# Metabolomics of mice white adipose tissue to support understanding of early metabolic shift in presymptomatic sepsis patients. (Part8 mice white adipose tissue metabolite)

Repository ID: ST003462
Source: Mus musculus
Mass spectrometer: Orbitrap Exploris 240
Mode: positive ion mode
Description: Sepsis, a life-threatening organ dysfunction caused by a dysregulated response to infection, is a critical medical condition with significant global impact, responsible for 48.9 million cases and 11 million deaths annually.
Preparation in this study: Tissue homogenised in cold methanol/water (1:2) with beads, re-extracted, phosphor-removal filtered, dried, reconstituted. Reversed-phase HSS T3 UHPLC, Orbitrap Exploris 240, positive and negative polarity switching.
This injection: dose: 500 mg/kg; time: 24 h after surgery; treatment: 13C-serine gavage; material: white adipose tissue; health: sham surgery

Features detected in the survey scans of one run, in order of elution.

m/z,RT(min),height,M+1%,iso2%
204.979,4.52,1.2e5,-,-
625.982,4.52,1.2e5,-,-
377.196,4.53,4.3e5,-,-
289.150,4.53,3.1e5,-,-
102.091,4.53,2.2e5,-,-
665.169,4.53,1.5e5,-,-
837.489,4.54,5.4e5,-,-
697.741,4.54,5.2e5,26,-
598.637,4.54,4.9e5,-,-
837.288,4.54,4.5e5,-,-
213.134,4.54,3.7e5,21,-
837.890,4.54,2.3e5,-,-
598.781,4.54,2.2e5,-,-
837.088,4.54,1.7e5,64,-
606.197,4.54,1.1e5,-,-
698.075,4.55,1.3e6,-,-
697.908,4.55,1.2e6,92,-
247.129,4.55,8.3e5,16,-
698.410,4.55,6.7e5,-,-
598.494,4.55,4.5e5,-,-
837.689,4.55,4.1e5,-,-
598.351,4.55,3.4e5,-,-
117.055,4.55,2.7e5,-,-
706.895,4.55,2.5e5,83,-
598.208,4.55,2.0e5,-,-
706.727,4.55,1.7e5,143,-
431.261,4.55,1.6e5,-,-
276.101,4.55,1.3e5,-,-
606.053,4.55,1.3e5,-,-
606.340,4.55,1.1e5,-,-
175.023,4.56,6.2e5,-,-
187.108,4.56,5.8e5,-,-
252.965,4.56,3.3e5,-,-
154.025,4.56,3.1e5,-,-
110.035,4.56,1.6e5,-,-
317.219,4.56,1.1e5,-,-
352.890,4.56,1.0e5,-,-
233.642,4.57,1.3e5,-,-
229.118,4.59,4.1e5,-,-
310.140,4.60,5.6e5,-,-
175.108,4.60,5.5e5,-,-
104.071,4.60,3.4e5,-,-
297.108,4.60,2.9e5,-,-
307.169,4.60,2.6e5,-,-
381.230,4.60,2.4e5,-,-
262.140,4.60,1.8e5,-,-
347.229,4.60,1.3e5,-,-
283.129,4.61,6.1e5,-,-
283.033,4.61,3.3e5,-,-
154.123,4.61,2.9e5,-,-
345.002,4.61,2.4e5,-,-
392.916,4.61,1.5e5,-,-
133.050,4.61,1.5e5,-,-
96.081,4.61,1.4e5,-,-
172.170,4.61,1.4e5,-,-
621.894,4.61,1.1e5,-,-
221.095,4.62,1.0e6,9,-
118.123,4.62,3.0e5,-,-
338.075,4.62,2.3e5,-,-
150.058,4.62,2.0e5,-,-
468.220,4.62,2.0e5,-,-
172.146,4.62,1.4e5,-,-
217.118,4.62,1.3e5,-,-
402.246,4.62,1.3e5,-,-
90.055,4.63,3.3e5,-,-
219.098,4.63,1.4e5,-,-
700.077,4.63,1.1e5,-,-
258.109,4.63,1.0e5,-,-
222.656,4.64,7.0e5,-,-
331.234,4.64,3.8e5,-,-
215.103,4.64,2.3e5,-,-
700.578,4.64,2.0e5,-,-
172.119,4.64,1.9e5,-,-
136.062,4.64,1.7e5,-,-
278.117,4.65,9.1e5,-,-
232.129,4.65,2.5e5,-,-
214.119,4.65,2.4e5,-,-
235.119,4.65,1.8e5,-,-
261.090,4.65,1.5e5,-,-
432.000,4.65,1.4e5,-,-
225.171,4.65,1.3e5,-,-
102.128,4.65,1.1e5,-,-
247.129,4.66,1.1e6,-,-
338.182,4.66,1.1e6,15,-
86.060,4.66,5.0e5,-,-
287.669,4.66,3.1e5,-,-
208.154,4.66,1.5e5,-,-
230.186,4.68,1.2e6,-,-
196.181,4.68,7.0e5,-,-
700.411,4.68,2.7e5,65,-
210.112,4.68,1.9e5,-,-
700.244,4.68,1.8e5,101,-
96.044,4.68,1.6e5,-,-
373.256,4.68,1.3e5,-,-
236.113,4.70,8.0e5,-,-
258.095,4.70,6.5e5,-,-
186.076,4.70,5.4e5,-,-
138.055,4.70,2.7e5,-,-
168.066,4.70,2.5e5,-,-
643.033,4.70,1.1e5,-,-
344.062,4.71,1.0e6,-,-
224.043,4.71,5.5e5,-,-
422.005,4.71,2.9e5,-,-
113.048,4.71,2.7e5,-,-
252.123,4.71,1.4e5,-,-
303.166,4.71,1.2e5,-,-
260.197,4.72,8.5e5,-,-
124.053,4.72,8.0e5,-,-
80.049,4.73,1.2e6,-,-
215.139,4.73,7.5e5,-,-
307.025,4.73,6.0e5,-,-
200.074,4.73,3.7e5,-,-
191.972,4.73,3.1e5,-,-
309.023,4.73,2.3e5,-,-
90.055,4.73,1.4e5,-,-
79.042,4.73,1.3e5,-,-
416.262,4.74,2.4e5,-,-
272.160,4.74,2.3e5,-,-
250.144,4.74,1.6e5,-,-
202.004,4.74,1.5e5,-,-
542.826,4.74,1.4e5,-,-
705.078,4.74,1.3e5,68,-
294.181,4.75,5.1e5,18,-
251.106,4.75,3.7e5,-,-
362.220,4.75,3.0e5,-,-
86.096,4.75,3.0e5,-,-
704.910,4.75,1.6e5,55,-
622.106,4.75,1.5e5,-,-
497.886,4.75,1.4e5,-,-
621.855,4.75,1.3e5,-,-
159.013,4.75,1.2e5,-,-
241.155,4.77,6.0e5,-,-
330.166,4.77,2.2e5,-,-
500.689,4.77,2.1e5,-,-
292.169,4.78,2.7e5,-,-
348.070,4.78,2.4e5,-,-
418.717,4.78,1.8e5,-,-
625.861,4.78,1.3e5,-,-
208.653,4.79,1.9e5,-,-
318.166,4.79,1.4e5,-,-
230.175,4.79,1.2e5,-,-
377.197,4.79,1.2e5,-,-
225.087,4.80,1.0e6,12,-
253.067,4.80,8.8e5,-,-
303.145,4.80,5.7e5,21,-
340.090,4.80,5.6e5,-,-
81.033,4.80,4.4e5,-,-
225.027,4.80,4.3e5,-,-
166.072,4.80,4.2e5,-,-
422.989,4.80,2.8e5,-,-
233.113,4.80,2.7e5,-,-
98.984,4.80,2.3e5,-,-
345.046,4.80,2.1e5,-,-
99.044,4.80,1.5e5,-,-
300.084,4.80,1.3e5,-,-
339.059,4.81,9.0e5,11,-
276.155,4.81,1.7e5,-,-
97.028,4.81,1.6e5,-,-
348.177,4.81,1.4e5,-,-
488.264,4.81,1.4e5,-,-
375.188,4.81,1.3e5,-,-
372.206,4.81,1.2e5,-,-
483.220,4.82,1.2e6,-,-
229.155,4.82,8.9e5,12,-
264.095,4.82,4.4e5,-,-
407.207,4.82,2.1e5,-,-
218.175,4.82,1.3e5,-,-
236.128,4.83,3.0e5,13,-
315.700,4.83,1.1e5,-,-
156.138,4.84,9.5e5,9,-
242.647,4.84,1.7e5,-,-
311.124,4.86,3.7e5,-,-
416.262,4.86,3.5e5,-,-
215.103,4.86,2.6e5,-,-
331.182,4.86,1.3e5,-,-
132.958,4.87,8.4e5,-,-
222.656,4.87,4.4e5,18,-
279.101,4.87,1.7e5,-,-
261.090,4.87,1.6e5,-,-
460.251,4.87,1.3e5,-,-
359.265,4.87,1.3e5,-,-
252.159,4.88,8.9e5,16,-
205.118,4.88,7.2e5,-,-
387.089,4.88,5.2e5,-,-
260.160,4.88,1.3e5,-,-
317.182,4.89,1.7e5,-,-
212.206,4.89,1.3e5,-,-
317.218,4.89,1.3e5,-,-
375.236,4.89,1.2e5,-,-
331.198,4.90,8.3e5,-,-
196.097,4.90,3.7e5,-,-
345.225,4.90,1.3e5,-,-
359.240,4.92,9.0e5,-,-
271.065,4.92,1.9e5,-,-
167.118,4.92,1.9e5,-,-
435.202,4.92,1.5e5,-,-
165.041,4.93,4.9e5,-,-
251.064,4.93,3.7e5,-,-
113.035,4.93,2.1e5,-,-
404.175,4.93,1.9e5,-,-
